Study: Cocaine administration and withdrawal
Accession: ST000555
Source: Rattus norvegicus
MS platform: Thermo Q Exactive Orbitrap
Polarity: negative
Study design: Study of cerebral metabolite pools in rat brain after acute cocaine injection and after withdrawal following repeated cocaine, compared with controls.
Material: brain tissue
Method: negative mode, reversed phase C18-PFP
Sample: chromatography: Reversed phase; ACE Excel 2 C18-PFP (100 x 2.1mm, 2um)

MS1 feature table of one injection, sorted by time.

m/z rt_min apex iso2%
301.2 1.64 5.8e3 -
251.2 1.65 1.3e4 -
454.2 1.65 1.2e4 -
419.2 1.65 1.2e4 -
518.4 1.65 8.4e3 -
217.0 1.65 6.1e3 -
590.0 1.66 2.4e4 -
436.2 1.66 1.1e4 -
677.3 1.66 1.1e4 27
542.2 1.66 8.0e3 -
245.0 1.66 7.4e3 -
445.1 1.66 6.7e3 -
325.1 1.66 5.9e3 -
618.4 1.66 5.7e3 -
386.2 1.66 5.7e3 -
158.1 1.66 2.2e4 -
137.0 1.66 1.6e4 -
689.1 1.66 1.3e4 -
442.1 1.66 1.1e4 -
333.2 1.66 6.0e3 -
619.0 1.67 3.1e4 9
316.1 1.67 2.9e4 -
300.2 1.67 5.7e3 -
164.1 1.68 2.3e4 -
484.9 1.68 2.3e4 -
437.2 1.68 1.1e4 -
350.2 1.68 7.5e3 -
488.1 1.68 6.6e3 -
464.2 1.68 6.2e3 -
244.2 1.68 6.2e3 -
484.2 1.68 6.1e3 -
157.1 1.69 3.8e4 -
192.1 1.69 2.2e4 -
262.1 1.69 5.5e3 -
475.1 1.70 1.3e4 -
269.1 1.70 1.0e4 -
175.1 1.70 1.0e4 -
250.1 1.70 4.0e4 -
259.1 1.70 2.4e4 -
400.2 1.70 2.4e4 -
395.2 1.70 1.1e4 -
635.3 1.70 9.1e3 -
520.1 1.70 6.1e3 -
227.1 1.71 2.4e4 28
160.0 1.71 1.7e4 -
565.0 1.71 1.2e4 -
542.0 1.71 1.1e4 -
394.2 1.71 6.8e3 -
574.0 1.71 6.7e3 -
684.0 1.72 2.2e4 19
738.9 1.72 1.7e4 -
412.0 1.72 1.3e4 -
629.0 1.72 9.9e3 27
761.2 1.72 6.7e3 -
467.1 1.72 6.6e3 -
544.1 1.72 5.8e3 -
553.0 1.73 1.2e4 -
554.0 1.73 7.2e3 -
257.1 1.73 2.6e4 -
256.3 1.73 1.7e4 -
194.1 1.73 9.3e3 -
258.2 1.74 1.8e4 -
854.2 1.74 1.2e4 -
125.1 1.74 1.1e4 -
281.2 1.74 1.0e4 -
263.1 1.74 8.8e3 -
454.2 1.74 7.6e3 -
388.1 1.74 6.6e3 -
400.2 1.75 2.6e4 13
549.2 1.75 7.8e3 -
410.2 1.76 4.4e4 -
362.2 1.76 2.1e4 -
468.2 1.76 1.2e4 -
469.2 1.76 9.1e3 -
288.1 1.76 5.8e3 -
360.2 1.76 5.5e3 -
383.2 1.77 2.0e4 19
833.0 1.77 6.1e3 -
131.1 1.77 2.1e4 -
562.2 1.77 1.3e4 -
696.0 1.77 7.5e3 -
559.1 1.77 7.4e3 -
267.1 1.78 4.3e4 10
208.1 1.78 3.8e4 -
187.1 1.78 6.4e3 -
313.1 1.79 3.6e4 -
542.0 1.79 1.9e4 -
544.1 1.79 8.8e3 -
257.0 1.80 3.2e4 -
545.1 1.80 1.8e4 -
301.0 1.80 6.8e3 -
606.2 1.80 5.7e3 -
510.2 1.80 5.5e3 -
458.2 1.80 1.4e4 -
467.1 1.80 1.0e4 -
200.1 1.80 7.5e3 -
661.9 1.81 2.8e4 14
661.2 1.81 1.4e4 -
977.0 1.81 1.3e4 -
684.2 1.81 1.2e4 -
